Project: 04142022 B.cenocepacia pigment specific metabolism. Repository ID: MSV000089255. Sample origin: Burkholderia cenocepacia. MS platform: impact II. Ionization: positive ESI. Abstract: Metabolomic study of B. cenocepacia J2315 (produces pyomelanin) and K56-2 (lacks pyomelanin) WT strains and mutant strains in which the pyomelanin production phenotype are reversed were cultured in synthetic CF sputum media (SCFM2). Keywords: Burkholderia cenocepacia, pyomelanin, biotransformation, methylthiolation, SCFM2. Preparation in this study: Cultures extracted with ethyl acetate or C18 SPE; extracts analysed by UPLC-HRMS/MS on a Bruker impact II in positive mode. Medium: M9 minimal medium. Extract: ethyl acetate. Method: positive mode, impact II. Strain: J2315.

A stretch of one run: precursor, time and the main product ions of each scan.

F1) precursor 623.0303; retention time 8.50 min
[269.9366, 14]
[289.9425, 20]
[291.9380, 14]
[331.9532, 32]
[351.9590, 17]
[393.9716, 44]
[413.9768, 29]
[415.9726, 24]
[455.9872, 32]
[475.9944, 35]
[477.9898, 54]
[540.0065, 88]
[558.0165, 31]
[623.0316, 100]

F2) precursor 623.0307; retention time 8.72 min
[289.9431, 11]
[291.9390, 10]
[331.9536, 26]
[351.9608, 17]
[353.9561, 9]
[393.9702, 37]
[413.9773, 24]
[415.9734, 17]
[455.9857, 22]
[475.9926, 25]
[477.9888, 33]
[540.0061, 70]
[558.0171, 23]
[623.0313, 100]

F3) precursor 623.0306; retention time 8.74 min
[125.9910, 11]
[269.9356, 12]
[289.9431, 20]
[331.9537, 33]
[351.9595, 19]
[393.9705, 41]
[413.9777, 23]
[415.9711, 25]
[455.9873, 30]
[475.9937, 30]
[477.9899, 45]
[540.0073, 85]
[558.0168, 32]
[623.0309, 100]

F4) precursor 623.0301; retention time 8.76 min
[125.9916, 12]
[269.9361, 14]
[289.9442, 13]
[331.9544, 30]
[351.9618, 18]
[393.9704, 45]
[413.9762, 25]
[415.9734, 22]
[455.9882, 33]
[475.9948, 37]
[477.9898, 54]
[540.0057, 88]
[558.0173, 27]
[623.0315, 100]

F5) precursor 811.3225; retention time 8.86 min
[409.1616, 100]
[410.1652, 19]
[411.1669, 3]
[425.1370, 41]
[426.1411, 9]
[427.1339, 4]

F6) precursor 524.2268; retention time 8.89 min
[93.0691, 4]
[105.0696, 100]
[106.0728, 9]
[120.0439, 11]
[121.0646, 45]
[122.0679, 4]
[129.0541, 5]
[138.0551, 5]
[147.0651, 6]
[267.1227, 10]
[387.1807, 22]
[388.1819, 6]

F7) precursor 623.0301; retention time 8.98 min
[155.0698, 16]
[291.9399, 12]
[331.9536, 25]
[351.9608, 16]
[393.9700, 37]
[409.1625, 23]
[413.9778, 27]
[415.9726, 22]
[455.9875, 27]
[475.9943, 30]
[477.9892, 42]
[540.0052, 80]
[558.0175, 31]
[623.0317, 100]

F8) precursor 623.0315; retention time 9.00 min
[269.9371, 17]
[289.9429, 19]
[331.9541, 29]
[351.9609, 21]
[393.9710, 47]
[409.1609, 32]
[413.9765, 27]
[415.9739, 23]
[455.9870, 30]
[475.9932, 35]
[477.9906, 44]
[540.0065, 79]
[558.0165, 27]
[623.0322, 100]

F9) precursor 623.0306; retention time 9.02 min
[125.9909, 14]
[289.9426, 16]
[331.9547, 18]
[351.9604, 14]
[393.9713, 37]
[409.1629, 16]
[413.9775, 20]
[415.9727, 17]
[455.9880, 24]
[475.9946, 23]
[477.9899, 42]
[540.0067, 72]
[558.0175, 25]
[623.0317, 100]

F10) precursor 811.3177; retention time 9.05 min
[409.1621, 100]
[410.1660, 24]
[411.1678, 3]
[425.1370, 73]
[426.1420, 16]
[427.1385, 5]

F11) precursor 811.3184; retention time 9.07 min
[409.1623, 100]
[410.1658, 21]
[411.1685, 4]
[425.1376, 71]
[426.1403, 16]
[427.1350, 5]

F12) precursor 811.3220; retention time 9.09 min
[409.1618, 100]
[410.1653, 21]
[411.1692, 3]
[425.1387, 57]
[426.1414, 14]
[427.1377, 4]

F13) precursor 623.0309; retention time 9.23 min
[155.0702, 20]
[289.9435, 19]
[331.9536, 29]
[351.9612, 21]
[393.9707, 51]
[409.1629, 34]
[413.9787, 31]
[415.9734, 26]
[455.9875, 33]
[475.9961, 32]
[477.9902, 49]
[540.0070, 85]
[558.0167, 31]
[623.0311, 100]

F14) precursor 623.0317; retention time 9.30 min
[289.9445, 14]
[331.9536, 20]
[351.9585, 14]
[353.9565, 10]
[393.9710, 34]
[409.1619, 18]
[413.9777, 24]
[415.9721, 20]
[455.9866, 26]
[475.9926, 33]
[477.9915, 38]
[540.0060, 80]
[558.0167, 25]
[623.0300, 100]

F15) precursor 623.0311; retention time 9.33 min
[269.9366, 9]
[289.9437, 17]
[331.9539, 16]
[351.9598, 14]
[393.9712, 38]
[409.1613, 17]
[413.9760, 18]
[415.9730, 15]
[455.9867, 25]
[475.9937, 32]
[477.9896, 39]
[540.0064, 68]
[558.0164, 31]
[623.0329, 100]

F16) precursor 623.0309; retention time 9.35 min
[289.9425, 21]
[290.9277, 12]
[331.9543, 24]
[351.9597, 19]
[393.9709, 44]
[409.1645, 12]
[413.9789, 24]
[415.9725, 20]
[455.9882, 25]
[475.9948, 31]
[477.9889, 41]
[540.0065, 92]
[558.0182, 27]
[623.0306, 100]

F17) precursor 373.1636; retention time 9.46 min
[119.0492, 100]
[120.0522, 10]
[209.1282, 27]
[218.1298, 14]
[237.1119, 8]
[275.1768, 12]
[292.2015, 26]
[293.1872, 12]
[302.1862, 18]

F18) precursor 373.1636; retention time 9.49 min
[119.0488, 100]
[120.0521, 6]
[208.1441, 6]
[209.1281, 20]
[218.1297, 11]
[237.1126, 7]
[275.1750, 13]
[292.2024, 25]
[293.1872, 9]
[302.1858, 17]

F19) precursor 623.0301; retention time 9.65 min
[125.9914, 12]
[269.9362, 14]
[289.9440, 18]
[331.9537, 29]
[351.9603, 19]
[393.9710, 47]
[413.9762, 31]
[415.9714, 22]
[455.9886, 33]
[475.9944, 37]
[477.9895, 47]
[540.0068, 81]
[558.0183, 36]
[623.0312, 100]

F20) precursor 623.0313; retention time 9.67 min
[125.9916, 10]
[269.9359, 13]
[331.9532, 25]
[351.9604, 19]
[393.9697, 43]
[413.9760, 22]
[415.9725, 16]
[455.9873, 32]
[475.9925, 27]
[477.9882, 36]
[540.0067, 75]
[541.0068, 11]
[558.0176, 36]
[623.0316, 100]

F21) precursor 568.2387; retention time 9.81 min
[69.0333, 33]
[87.0438, 7]
[120.0444, 100]
[121.0474, 5]
[138.0546, 63]
[155.0701, 52]
[156.0742, 6]
[173.0802, 9]
[241.1068, 21]
[259.1161, 7]
[327.1454, 7]
[345.1541, 11]
[431.1912, 40]
[432.1937, 9]

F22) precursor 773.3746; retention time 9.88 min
[101.0592, 2]
[119.0482, 7]
[175.0154, 11]
[231.0773, 8]
[267.1228, 5]
[275.0677, 7]
[331.1306, 100]
[332.1337, 13]
[333.1352, 2]
[344.2795, 6]
[387.1928, 92]
[388.1970, 17]
[389.1979, 2]
[773.3787, 5]

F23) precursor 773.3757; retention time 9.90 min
[83.0488, 3]
[90.0548, 2]
[119.0490, 5]
[175.0154, 12]
[231.0782, 8]
[267.1230, 5]
[275.0678, 7]
[331.1305, 100]
[332.1342, 15]
[344.2802, 5]
[387.1928, 99]
[388.1959, 21]
[389.1990, 2]
[773.3765, 5]

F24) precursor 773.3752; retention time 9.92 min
[90.0549, 4]
[119.0492, 6]
[175.0148, 11]
[231.0771, 7]
[267.1219, 5]
[275.0685, 7]
[326.2704, 3]
[331.1304, 100]
[332.1337, 13]
[344.2787, 13]
[345.2831, 3]
[387.1927, 95]
[388.1963, 20]
[773.3746, 5]

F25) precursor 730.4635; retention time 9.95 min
[90.0548, 39]
[175.0152, 3]
[195.0629, 3]
[281.0995, 7]
[308.2582, 6]
[326.2688, 13]
[327.2714, 3]
[331.1307, 20]
[332.1348, 3]
[344.2791, 100]
[345.2829, 19]
[367.1365, 7]
[387.1931, 9]
[453.1723, 4]

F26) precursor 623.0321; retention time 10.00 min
[289.9446, 19]
[331.9544, 22]
[351.9608, 17]
[393.9709, 45]
[413.9760, 21]
[415.9745, 19]
[455.9873, 26]
[457.9832, 11]
[475.9958, 31]
[477.9906, 41]
[540.0067, 77]
[541.0097, 10]
[558.0191, 26]
[623.0318, 100]

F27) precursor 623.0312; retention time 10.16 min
[269.9368, 14]
[289.9429, 20]
[331.9529, 30]
[351.9596, 24]
[393.9699, 44]
[413.9769, 25]
[415.9719, 22]
[455.9892, 23]
[457.9830, 12]
[475.9942, 32]
[477.9903, 51]
[540.0069, 81]
[558.0178, 28]
[623.0319, 100]

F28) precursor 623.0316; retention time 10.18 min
[269.9368, 14]
[289.9433, 20]
[331.9537, 29]
[351.9603, 15]
[353.9581, 11]
[393.9703, 43]
[413.9766, 31]
[415.9716, 22]
[455.9872, 29]
[475.9936, 35]
[477.9900, 48]
[540.0062, 87]
[558.0167, 36]
[623.0308, 100]

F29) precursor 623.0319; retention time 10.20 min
[269.9357, 14]
[289.9417, 15]
[291.9386, 15]
[331.9542, 29]
[351.9593, 18]
[393.9703, 44]
[413.9777, 25]
[415.9734, 19]
[455.9868, 29]
[475.9940, 32]
[477.9902, 49]
[540.0065, 92]
[558.0173, 26]
[623.0310, 100]

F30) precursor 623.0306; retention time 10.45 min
[125.9907, 13]
[269.9366, 11]
[289.9430, 14]
[331.9540, 25]
[351.9605, 21]
[393.9710, 39]
[413.9765, 22]
[415.9722, 19]
[455.9874, 26]
[475.9932, 29]
[477.9898, 37]
[540.0060, 76]
[558.0168, 24]
[623.0315, 100]

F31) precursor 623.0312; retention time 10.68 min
[125.9910, 13]
[269.9374, 13]
[289.9442, 14]
[331.9552, 25]
[351.9599, 18]
[393.9703, 39]
[413.9783, 20]
[415.9740, 16]
[455.9873, 29]
[475.9940, 29]
[477.9907, 33]
[540.0051, 84]
[558.0150, 27]
[623.0319, 100]

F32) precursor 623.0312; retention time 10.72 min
[125.9910, 12]
[269.9366, 12]
[289.9427, 16]
[331.9532, 24]
[351.9593, 15]
[393.9711, 38]
[413.9756, 18]
[415.9725, 16]
[455.9872, 24]
[475.9948, 30]
[477.9902, 35]
[540.0064, 69]
[558.0168, 25]
[623.0312, 100]

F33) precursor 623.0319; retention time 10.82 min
[281.0998, 25]
[289.9433, 17]
[331.9550, 27]
[351.9609, 26]
[367.1381, 20]
[393.9702, 44]
[413.9786, 21]
[415.9736, 19]
[455.9889, 26]
[475.9944, 30]
[477.9893, 44]
[540.0062, 74]
[558.0178, 37]
[623.0303, 100]

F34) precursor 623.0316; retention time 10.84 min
[195.0625, 16]
[281.0992, 49]
[331.9540, 27]
[351.9597, 16]
[367.1365, 29]
[393.9710, 37]
[413.9767, 18]
[415.9728, 19]
[455.9870, 30]
[475.9945, 28]
[477.9897, 40]
[540.0067, 81]
[558.0158, 30]
[623.0323, 100]

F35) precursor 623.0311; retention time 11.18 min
[281.0993, 25]
[289.9437, 15]
[331.9536, 27]
[351.9611, 19]
[367.1370, 15]
[393.9708, 41]
[413.9774, 29]
[415.9734, 20]
[455.9886, 34]
[475.9957, 29]
[477.9898, 41]
[540.0067, 77]
[558.0188, 31]
[623.0309, 100]

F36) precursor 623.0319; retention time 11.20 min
[281.1000, 17]
[289.9441, 19]
[331.9537, 24]
[351.9619, 17]
[367.1357, 13]
[393.9699, 35]
[413.9773, 22]
[415.9714, 16]
[455.9882, 27]
[475.9937, 26]
[477.9883, 40]
[540.0063, 74]
[558.0145, 25]
[623.0306, 100]

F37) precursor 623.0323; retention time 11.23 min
[125.9919, 12]
[289.9434, 13]
[331.9538, 26]
[351.9610, 16]
[393.9702, 38]
[395.9676, 12]
[413.9773, 24]
[415.9748, 15]
[455.9869, 31]
[475.9938, 32]
[477.9902, 43]
[540.0052, 78]
[558.0182, 22]
[623.0306, 100]

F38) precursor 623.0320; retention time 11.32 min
[289.9432, 15]
[290.9276, 14]
[331.9530, 25]
[351.9611, 12]
[393.9720, 39]
[413.9766, 24]
[415.9718, 16]
[455.9865, 22]
[475.9946, 27]
[477.9894, 40]
[540.0053, 76]
[541.0090, 12]
[558.0156, 32]
[623.0312, 100]

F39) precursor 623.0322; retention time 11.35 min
[125.9919, 11]
[269.9371, 13]
[289.9424, 12]
[331.9531, 21]
[351.9598, 13]
[393.9697, 33]
[413.9745, 17]
[415.9724, 19]
[455.9873, 23]
[475.9938, 27]
[477.9883, 36]
[540.0058, 83]
[558.0162, 26]
[623.0304, 100]

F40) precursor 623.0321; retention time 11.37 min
[269.9365, 12]
[289.9430, 11]
[290.9284, 11]
[331.9548, 25]
[351.9601, 18]
[393.9709, 38]
[413.9778, 21]
[415.9742, 18]
[455.9878, 21]
[475.9939, 34]
[477.9903, 39]
[540.0052, 74]
[558.0163, 24]
[623.0303, 100]

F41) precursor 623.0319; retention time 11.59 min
[289.9449, 14]
[291.9402, 12]
[331.9544, 29]
[351.9612, 19]
[393.9708, 41]
[413.9771, 17]
[415.9736, 22]
[455.9879, 30]
[475.9960, 33]
[477.9904, 39]
[540.0068, 79]
[558.0186, 27]
[621.4188, 56]
[623.0319, 100]

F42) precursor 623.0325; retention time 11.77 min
[125.9915, 14]
[269.9361, 12]
[289.9436, 14]
[331.9545, 26]
[351.9599, 18]
[393.9709, 54]
[413.9774, 28]
[415.9726, 23]
[455.9879, 30]
[475.9922, 38]
[477.9904, 43]
[540.0068, 91]
[558.0162, 38]
[623.0314, 100]

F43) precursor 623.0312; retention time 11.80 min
[269.9380, 14]
[289.9436, 17]
[291.9403, 13]
[331.9547, 29]
[351.9614, 19]
[393.9716, 38]
[413.9766, 24]
[415.9740, 19]
[455.9865, 29]
[475.9948, 37]
[477.9910, 38]
[540.0079, 84]
[558.0181, 26]
[623.0323, 100]

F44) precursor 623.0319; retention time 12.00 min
[269.9356, 11]
[289.9423, 13]
[331.9548, 18]
[351.9591, 12]
[373.9661, 9]
[393.9706, 31]
[413.9778, 21]
[415.9735, 21]
[455.9875, 24]
[475.9939, 23]
[477.9902, 38]
[540.0063, 68]
[558.0184, 24]
[623.0325, 100]

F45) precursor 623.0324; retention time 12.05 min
[269.9374, 14]
[289.9438, 18]
[331.9535, 20]
[351.9608, 12]
[353.9555, 12]
[393.9706, 36]
[413.9770, 21]
[415.9722, 22]
[455.9873, 27]
[475.9959, 28]
[477.9887, 44]
[540.0062, 74]
[558.0187, 23]
[623.0312, 100]

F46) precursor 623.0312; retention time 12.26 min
[289.9427, 16]
[291.9393, 11]
[331.9541, 26]
[351.9600, 22]
[393.9714, 49]
[413.9774, 27]
[415.9731, 23]
[455.9890, 28]
[475.9947, 35]
[477.9898, 42]
[540.0063, 77]
[541.0100, 13]
[558.0148, 27]
[623.0311, 100]

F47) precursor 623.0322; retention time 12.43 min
[269.9372, 17]
[289.9435, 16]
[290.9278, 13]
[331.9536, 25]
[351.9594, 13]
[393.9711, 40]
[413.9772, 25]
[415.9719, 22]
[455.9880, 27]
[475.9940, 28]
[477.9900, 39]
[540.0069, 77]
[558.0172, 25]
[623.0314, 100]

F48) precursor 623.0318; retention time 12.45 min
[125.9910, 12]
[289.9432, 16]
[291.9368, 15]
[331.9526, 32]
[351.9580, 16]
[393.9707, 48]
[413.9767, 28]
[415.9728, 23]
[455.9899, 34]
[475.9937, 36]
[477.9886, 48]
[540.0068, 79]
[558.0168, 25]
[623.0317, 100]

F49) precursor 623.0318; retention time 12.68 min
[125.9909, 13]
[289.9437, 15]
[291.9416, 12]
[331.9543, 27]
[351.9604, 22]
[393.9718, 50]
[413.9776, 26]
[415.9737, 30]
[455.9880, 29]
[475.9959, 29]
[477.9894, 49]
[540.0074, 83]
[558.0190, 24]
[623.0318, 100]

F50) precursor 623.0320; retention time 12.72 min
[125.9911, 15]
[269.9377, 15]
[289.9422, 17]
[331.9537, 26]
[351.9621, 14]
[393.9704, 35]
[413.9768, 23]
[415.9736, 18]
[455.9881, 27]
[475.9953, 36]
[477.9894, 41]
[540.0071, 70]
[558.0184, 28]
[623.0311, 100]

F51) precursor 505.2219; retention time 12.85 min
[105.0696, 100]
[106.0728, 8]
[119.0491, 16]
[136.0529, 4]
[265.1067, 4]

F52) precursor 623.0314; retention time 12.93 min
[115.0871, 17]
[269.9373, 14]
[289.9438, 19]
[331.9542, 29]
[351.9595, 20]
[393.9707, 40]
[413.9774, 28]
[415.9735, 26]
[455.9864, 33]
[475.9945, 37]
[477.9884, 52]
[540.0062, 80]
[558.0157, 32]
[623.0311, 100]

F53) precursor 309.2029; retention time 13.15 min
[221.1512, 2]
[309.2034, 100]

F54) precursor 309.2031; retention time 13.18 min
[221.1509, 1]
[309.2032, 100]

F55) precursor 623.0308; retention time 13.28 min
[115.0860, 22]
[289.9439, 12]
[290.9280, 10]
[331.9550, 21]
[351.9603, 17]
[393.9712, 35]
[413.9774, 24]
[415.9725, 19]
[455.9889, 25]
[475.9940, 28]
[477.9895, 39]
[540.0067, 73]
[558.0182, 30]
[623.0312, 100]

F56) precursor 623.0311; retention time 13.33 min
[115.0863, 22]
[289.9431, 18]
[290.9286, 14]
[331.9538, 24]
[351.9601, 18]
[393.9706, 42]
[413.9779, 24]
[415.9723, 19]
[455.9859, 29]
[475.9946, 31]
[477.9888, 41]
[540.0063, 79]
[558.0190, 27]
[623.0306, 100]

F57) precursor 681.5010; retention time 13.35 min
[81.0182, 35]
[115.0859, 24]
[150.0890, 17]
[164.1050, 8]
[165.1125, 58]
[166.1174, 9]
[180.0997, 12]
[193.1073, 8]
[194.1149, 100]
[195.1187, 8]
[210.1105, 15]
[306.2401, 11]
[352.2451, 61]
[353.2488, 11]

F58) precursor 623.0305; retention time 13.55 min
[115.0867, 19]
[289.9425, 20]
[331.9533, 20]
[351.9604, 17]
[393.9707, 35]
[413.9790, 23]
[415.9731, 19]
[455.9878, 30]
[475.9953, 26]
[477.9897, 41]
[540.0069, 74]
[541.0126, 13]
[558.0171, 28]
[623.0312, 100]

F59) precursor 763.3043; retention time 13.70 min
[69.0332, 8]
[155.0705, 6]
[281.0992, 10]
[299.1094, 4]
[367.1373, 10]
[385.1479, 5]
[453.1716, 6]
[760.2952, 4]
[760.7980, 12]
[761.3037, 5]
[763.3066, 100]

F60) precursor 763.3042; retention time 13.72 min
[69.0330, 7]
[155.0708, 6]
[281.0996, 12]
[367.1367, 9]
[453.1721, 4]
[711.2781, 4]
[760.2950, 7]
[760.7973, 12]
[761.2980, 7]
[763.3050, 100]

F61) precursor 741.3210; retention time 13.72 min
[69.0333, 33]
[87.0433, 6]
[155.0703, 100]
[156.0730, 9]
[173.0804, 11]
[241.1071, 15]
[259.1183, 10]
[345.1540, 8]
[431.1923, 5]

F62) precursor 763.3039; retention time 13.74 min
[155.0695, 6]
[281.0995, 7]
[299.1094, 5]
[367.1369, 10]
[453.1735, 7]
[760.8002, 10]
[763.3056, 100]

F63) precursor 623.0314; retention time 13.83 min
[115.0863, 30]
[269.9372, 17]
[289.9435, 17]
[331.9545, 34]
[351.9605, 24]
[393.9715, 54]
[413.9784, 26]
[415.9732, 28]
[455.9873, 30]
[475.9957, 36]
[477.9895, 44]
[540.0057, 90]
[558.0185, 29]
[623.0317, 100]

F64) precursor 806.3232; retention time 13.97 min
[69.0327, 4]
[155.0696, 7]
[156.0724, 2]
[281.0997, 6]
[299.1097, 2]
[367.1350, 6]
[385.1458, 4]
[453.1734, 5]
[539.2082, 3]
[711.2811, 2]
[803.3159, 5]
[803.8135, 9]
[804.3187, 5]
[806.3236, 100]

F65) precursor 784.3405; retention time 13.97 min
[69.0331, 31]
[87.0440, 4]
[155.0699, 100]
[156.0732, 8]
[173.0809, 12]
[241.1069, 19]
[242.1118, 3]
[259.1179, 13]
[327.1449, 6]
[345.1540, 11]
[431.1920, 5]
[507.2694, 2]
[517.2283, 3]
[603.2632, 4]

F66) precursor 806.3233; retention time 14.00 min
[69.0332, 3]
[155.0701, 7]
[281.0998, 4]
[299.1076, 3]
[367.1357, 5]
[385.1461, 3]
[453.1745, 4]
[507.2712, 2]
[539.2084, 3]
[711.2807, 3]
[803.3146, 5]
[803.8197, 10]
[804.3280, 4]
[806.3222, 100]

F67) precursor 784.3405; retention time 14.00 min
[69.0332, 30]
[87.0439, 4]
[155.0698, 100]
[156.0731, 10]
[173.0804, 11]
[241.1069, 19]
[259.1171, 12]
[327.1422, 6]
[345.1541, 8]
[431.1915, 4]
[507.2716, 7]
[517.2281, 3]
[603.2651, 4]
[689.2979, 3]

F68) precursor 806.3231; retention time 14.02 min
[69.0329, 4]
[155.0692, 5]
[281.0990, 6]
[367.1361, 6]
[453.1725, 5]
[507.2714, 6]
[539.2114, 3]
[711.2797, 4]
[803.3166, 4]
[803.8242, 9]
[804.3214, 4]
[806.3236, 100]

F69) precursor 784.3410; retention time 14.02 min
[69.0333, 34]
[87.0432, 5]
[155.0700, 100]
[156.0736, 10]
[173.0808, 12]
[241.1072, 18]
[259.1180, 14]
[260.1190, 3]
[327.1438, 5]
[345.1552, 13]
[431.1933, 5]
[507.2700, 10]
[517.2283, 4]
[603.2654, 4]

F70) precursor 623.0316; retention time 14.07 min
[115.0871, 20]
[133.1002, 36]
[289.9421, 18]
[331.9536, 27]
[351.9597, 17]
[393.9692, 44]
[413.9756, 25]
[415.9733, 22]
[455.9868, 26]
[475.9953, 33]
[477.9894, 45]
[540.0058, 78]
[558.0160, 30]
[623.0314, 100]

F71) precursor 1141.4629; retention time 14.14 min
[1141.4631, 100]

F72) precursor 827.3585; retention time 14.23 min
[69.0331, 31]
[87.0435, 4]
[155.0698, 100]
[156.0729, 8]
[173.0800, 12]
[241.1068, 20]
[259.1171, 13]
[277.1275, 3]
[327.1437, 7]
[345.1533, 11]
[431.1909, 5]
[517.2260, 4]
[603.2625, 4]
[689.3006, 5]

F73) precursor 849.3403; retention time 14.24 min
[69.0329, 4]
[155.0698, 5]
[281.1013, 3]
[299.1097, 2]
[367.1378, 5]
[385.1470, 2]
[453.1728, 3]
[507.2696, 2]
[539.2102, 2]
[625.2485, 2]
[846.3307, 4]
[846.8396, 7]
[847.3484, 7]
[849.3407, 100]

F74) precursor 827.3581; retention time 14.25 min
[69.0330, 27]
[87.0439, 3]
[155.0698, 100]
[156.0728, 9]
[173.0803, 11]
[241.1066, 22]
[242.1107, 3]
[259.1172, 13]
[327.1423, 7]
[345.1542, 9]
[431.1902, 5]
[517.2277, 3]
[603.2629, 4]
[689.2991, 3]

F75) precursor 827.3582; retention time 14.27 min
[69.0330, 26]
[87.0441, 3]
[155.0697, 100]
[156.0736, 8]
[173.0808, 12]
[241.1070, 19]
[242.1104, 3]
[259.1175, 13]
[277.1309, 3]
[327.1436, 6]
[345.1553, 10]
[431.1916, 5]
[517.2269, 3]
[603.2630, 3]

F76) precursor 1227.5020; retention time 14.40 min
[1227.4999, 100]

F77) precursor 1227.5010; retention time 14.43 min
[1227.5012, 100]

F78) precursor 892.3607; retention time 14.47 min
[69.0331, 2]
[155.0708, 5]
[367.1364, 2]
[453.1725, 2]
[539.2111, 2]
[889.3523, 3]
[889.8702, 5]
[890.3775, 5]
[892.3600, 100]

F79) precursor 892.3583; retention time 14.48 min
[69.0333, 4]
[155.0697, 7]
[173.0812, 1]
[241.1066, 1]
[281.1013, 2]
[367.1353, 4]
[385.1466, 3]
[453.1734, 4]
[471.1823, 2]
[539.2096, 2]
[889.3506, 4]
[889.8635, 7]
[890.3782, 6]
[892.3610, 100]

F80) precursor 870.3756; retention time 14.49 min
[69.0331, 21]
[155.0698, 100]
[156.0733, 9]
[173.0801, 11]
[241.1069, 24]
[259.1172, 14]
[327.1437, 6]
[345.1545, 12]
[363.1649, 3]
[431.1904, 6]
[517.2299, 4]
[603.2616, 3]
[689.2979, 4]
[732.8182, 3]

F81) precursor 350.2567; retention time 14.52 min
[81.0694, 17]
[83.0847, 17]
[95.0853, 18]
[112.0278, 14]
[131.0006, 37]
[231.1438, 12]
[295.1960, 20]
[313.2039, 18]
[313.2730, 19]
[335.2937, 43]
[350.2569, 100]

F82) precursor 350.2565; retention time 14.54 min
[95.0852, 27]
[112.0274, 30]
[131.0016, 45]
[149.0109, 19]
[231.1410, 20]
[239.2357, 29]
[295.1948, 30]
[313.2043, 25]
[313.2710, 26]
[335.2954, 52]
[350.2571, 100]

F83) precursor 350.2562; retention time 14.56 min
[81.0690, 15]
[109.1004, 14]
[112.0273, 20]
[131.0010, 37]
[295.1946, 22]
[313.2045, 22]
[335.2958, 22]
[350.2576, 100]

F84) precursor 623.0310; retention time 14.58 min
[115.0861, 28]
[289.9426, 16]
[291.9371, 14]
[331.9546, 23]
[351.9584, 19]
[393.9701, 37]
[413.9787, 25]
[415.9715, 18]
[455.9880, 28]
[475.9933, 28]
[477.9904, 40]
[540.0057, 74]
[558.0163, 27]
[623.0300, 100]

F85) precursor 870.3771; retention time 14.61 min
[69.0331, 25]
[70.0358, 2]
[87.0435, 4]
[155.0699, 100]
[156.0730, 8]
[173.0804, 12]
[241.1071, 23]
[259.1171, 14]
[327.1431, 9]
[345.1535, 9]
[431.1915, 4]
[517.2266, 3]
[603.2628, 3]
[775.3381, 4]

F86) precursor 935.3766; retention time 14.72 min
[69.0335, 2]
[155.0696, 7]
[173.0795, 1]
[241.1077, 1]
[367.1361, 2]
[385.1472, 1]
[453.1729, 2]
[471.1841, 2]
[539.2106, 1]
[711.2792, 1]
[932.3711, 4]
[932.8911, 8]
[933.3948, 7]
[935.3784, 100]

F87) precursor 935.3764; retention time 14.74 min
[69.0330, 2]
[155.0705, 6]
[173.0803, 1]
[241.1069, 1]
[281.0992, 1]
[367.1363, 2]
[385.1475, 1]
[453.1745, 2]
[471.1837, 1]
[539.2106, 1]
[932.3710, 4]
[932.8909, 7]
[933.3914, 8]
[935.3788, 100]

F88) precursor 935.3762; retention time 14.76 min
[69.0332, 2]
[155.0703, 5]
[173.0797, 1]
[241.1075, 1]
[367.1370, 2]
[385.1460, 2]
[453.1737, 2]
[539.2079, 1]
[883.3567, 1]
[932.3688, 3]
[932.8831, 6]
[933.3980, 5]
[935.3788, 100]

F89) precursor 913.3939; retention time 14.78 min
[69.0329, 24]
[155.0697, 100]
[156.0735, 8]
[173.0810, 11]
[241.1066, 22]
[242.1106, 3]
[259.1172, 13]
[327.1441, 11]
[345.1532, 13]
[363.1651, 3]
[431.1916, 7]
[517.2272, 4]
[603.2633, 3]
[775.3359, 4]

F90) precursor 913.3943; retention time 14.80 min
[69.0329, 22]
[155.0698, 100]
[156.0739, 9]
[173.0804, 10]
[241.1066, 24]
[259.1168, 12]
[327.1442, 9]
[345.1546, 13]
[431.1944, 4]

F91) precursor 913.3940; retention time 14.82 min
[69.0329, 24]
[87.0442, 3]
[155.0700, 100]
[156.0740, 8]
[173.0802, 12]
[241.1066, 25]
[259.1178, 13]
[327.1453, 8]
[345.1542, 9]
[431.1896, 5]
[517.2274, 4]
[689.2972, 4]
